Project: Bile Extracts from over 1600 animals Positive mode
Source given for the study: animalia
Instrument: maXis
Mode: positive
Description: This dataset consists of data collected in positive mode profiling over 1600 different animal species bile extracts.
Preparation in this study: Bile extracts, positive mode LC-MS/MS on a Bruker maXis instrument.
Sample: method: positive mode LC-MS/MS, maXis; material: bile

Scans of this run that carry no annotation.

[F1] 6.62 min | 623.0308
BEGIN PEAKS
301.141(55)
327.079(28)
328.081(7)
331.951(17)
393.969(24)
413.976(12)
415.974(14)
455.986(19)
475.991(26)
477.991(40)
540.005(100)
541.005(12)
558.012(24)
623.032(75)
END PEAKS

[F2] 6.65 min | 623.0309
BEGIN PEAKS
301.139(67)
327.076(30)
331.954(11)
349.060(11)
351.960(11)
393.971(24)
413.978(12)
415.974(12)
455.985(20)
475.992(27)
477.987(36)
540.004(100)
558.014(29)
623.030(76)
END PEAKS

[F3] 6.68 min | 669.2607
BEGIN PEAKS
184.076(5)
301.139(100)
302.150(13)
327.074(21)
328.084(6)
391.106(66)
392.107(13)
393.113(5)
END PEAKS

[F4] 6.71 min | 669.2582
BEGIN PEAKS
184.073(29)
301.081(8)
301.139(100)
302.148(28)
327.074(78)
328.081(24)
341.154(6)
341.212(19)
342.155(6)
391.018(7)
391.107(70)
391.285(7)
392.112(16)
393.117(10)
END PEAKS

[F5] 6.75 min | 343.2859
BEGIN PEAKS
153.068(4)
184.075(34)
233.040(16)
251.048(4)
259.009(5)
264.271(21)
301.139(25)
302.144(10)
309.233(4)
327.077(100)
328.079(26)
341.095(6)
341.205(6)
341.273(6)
END PEAKS

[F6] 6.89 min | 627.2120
BEGIN PEAKS
301.141(100)
302.142(22)
349.058(15)
END PEAKS

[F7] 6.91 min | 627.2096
BEGIN PEAKS
301.141(100)
302.140(18)
349.056(15)
END PEAKS

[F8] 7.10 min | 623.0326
BEGIN PEAKS
289.945(11)
301.143(46)
327.080(12)
331.956(13)
343.187(37)
393.968(20)
413.978(16)
415.964(13)
455.978(13)
475.992(21)
477.985(46)
540.005(100)
558.014(28)
623.030(85)
END PEAKS

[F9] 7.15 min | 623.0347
BEGIN PEAKS
301.139(28)
327.078(13)
331.952(14)
351.956(12)
393.969(20)
413.979(19)
415.971(15)
455.981(18)
475.992(24)
477.989(37)
540.005(100)
541.008(11)
558.017(32)
623.030(77)
END PEAKS

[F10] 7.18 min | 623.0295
BEGIN PEAKS
289.944(10)
301.138(30)
331.956(17)
393.963(25)
413.980(20)
415.975(10)
455.988(20)
457.983(9)
475.994(23)
477.990(46)
540.007(100)
541.014(12)
558.020(38)
623.031(76)
END PEAKS

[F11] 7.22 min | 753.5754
BEGIN PEAKS
126.069(6)
144.049(6)
146.984(15)
184.076(100)
301.146(12)
361.266(9)
392.279(6)
428.260(8)
429.264(12)
431.218(16)
473.320(6)
474.316(6)
570.523(8)
694.517(8)
END PEAKS

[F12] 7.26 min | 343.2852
BEGIN PEAKS
95.081(4)
124.993(7)
153.070(14)
180.163(5)
184.074(57)
233.008(5)
233.040(14)
256.263(6)
264.266(36)
265.263(7)
301.139(17)
327.019(11)
327.079(100)
328.078(13)
END PEAKS

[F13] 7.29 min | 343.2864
BEGIN PEAKS
125.002(8)
184.075(100)
185.082(4)
233.040(9)
238.255(4)
251.042(8)
264.270(60)
265.278(14)
266.231(4)
301.143(34)
326.989(10)
327.080(100)
328.082(14)
341.090(6)
END PEAKS

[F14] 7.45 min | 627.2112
BEGIN PEAKS
301.141(100)
301.211(5)
302.138(16)
349.052(15)
350.065(6)
624.036(4)
END PEAKS

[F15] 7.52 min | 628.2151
BEGIN PEAKS
301.077(8)
301.141(100)
302.147(15)
303.150(7)
349.056(16)
349.275(7)
351.234(5)
END PEAKS

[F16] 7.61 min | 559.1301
BEGIN PEAKS
223.065(2)
224.058(2)
225.040(2)
225.064(3)
227.039(1)
233.074(1)
285.007(1)
287.006(2)
300.060(2)
302.061(2)
356.069(4)
357.063(3)
468.338(1)
559.131(100)
END PEAKS

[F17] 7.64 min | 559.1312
BEGIN PEAKS
173.021(3)
200.112(3)
222.035(3)
223.067(3)
224.074(4)
233.060(5)
233.088(3)
303.059(3)
432.997(3)
559.130(100)
END PEAKS

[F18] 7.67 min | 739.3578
BEGIN PEAKS
164.010(24)
165.014(9)
184.077(29)
301.139(14)
313.272(19)
413.294(17)
414.294(14)
489.317(17)
575.484(12)
597.479(11)
599.498(12)
600.516(11)
601.519(9)
739.362(100)
END PEAKS

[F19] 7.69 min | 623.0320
BEGIN PEAKS
289.941(9)
301.140(9)
331.957(12)
351.952(11)
393.967(24)
413.975(19)
415.966(14)
455.984(16)
475.994(18)
477.984(45)
540.008(100)
541.005(16)
558.014(39)
623.033(78)
END PEAKS

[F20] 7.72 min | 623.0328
BEGIN PEAKS
289.943(11)
301.138(18)
351.955(10)
393.973(30)
413.975(17)
415.975(17)
455.986(24)
475.993(36)
477.985(44)
539.928(16)
540.005(100)
541.008(17)
558.018(37)
623.033(91)
END PEAKS

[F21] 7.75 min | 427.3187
BEGIN PEAKS
109.104(4)
175.041(5)
180.959(5)
184.078(5)
205.099(5)
340.313(5)
382.897(5)
386.237(5)
427.313(100)
END PEAKS

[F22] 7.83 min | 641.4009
BEGIN PEAKS
184.073(9)
245.090(5)
251.129(27)
282.249(5)
301.142(100)
302.148(18)
303.136(8)
315.134(8)
363.192(12)
363.244(94)
364.210(8)
364.257(26)
365.132(8)
365.247(9)
END PEAKS

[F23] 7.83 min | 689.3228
BEGIN PEAKS
184.074(8)
251.125(21)
282.265(5)
283.219(4)
337.097(4)
347.291(4)
349.063(6)
349.268(7)
363.201(14)
363.252(100)
364.252(22)
365.138(12)
365.254(6)
END PEAKS

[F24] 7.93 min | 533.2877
BEGIN PEAKS
131.090(5)
154.969(3)
159.077(10)
177.093(9)
178.097(4)
215.149(11)
245.079(17)
275.182(4)
329.212(13)
350.222(3)
477.207(8)
531.382(15)
533.285(100)
END PEAKS

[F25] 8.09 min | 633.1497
BEGIN PEAKS
225.055(2)
227.041(1)
299.065(2)
300.063(2)
301.051(1)
303.023(2)
305.021(1)
355.074(1)
357.067(2)
359.008(2)
361.015(1)
630.473(1)
631.358(1)
633.147(100)
END PEAKS

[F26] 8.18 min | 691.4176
BEGIN PEAKS
189.017(6)
301.140(77)
302.148(11)
303.148(5)
413.169(4)
413.261(100)
414.266(23)
END PEAKS

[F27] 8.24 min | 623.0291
BEGIN PEAKS
125.995(11)
331.958(18)
351.962(12)
393.973(28)
413.977(19)
415.968(19)
455.982(27)
475.990(27)
477.943(11)
477.990(32)
540.005(100)
541.007(14)
558.020(45)
623.031(89)
END PEAKS

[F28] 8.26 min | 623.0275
BEGIN PEAKS
301.140(10)
331.950(18)
351.952(8)
393.965(30)
413.975(14)
415.981(11)
455.929(8)
455.986(25)
475.989(31)
477.990(61)
540.006(88)
541.007(24)
558.013(35)
623.032(100)
END PEAKS

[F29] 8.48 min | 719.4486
BEGIN PEAKS
126.028(4)
184.075(100)
185.076(6)
264.271(5)
301.136(16)
302.147(8)
315.140(5)
393.296(6)
441.296(40)
442.285(10)
442.316(7)
575.501(7)
576.513(6)
717.483(4)
END PEAKS

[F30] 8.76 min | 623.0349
BEGIN PEAKS
269.942(14)
301.137(16)
331.952(21)
351.960(13)
393.975(35)
415.973(21)
455.980(26)
475.994(22)
477.944(14)
477.992(49)
540.007(91)
541.006(17)
558.013(36)
623.035(100)
END PEAKS
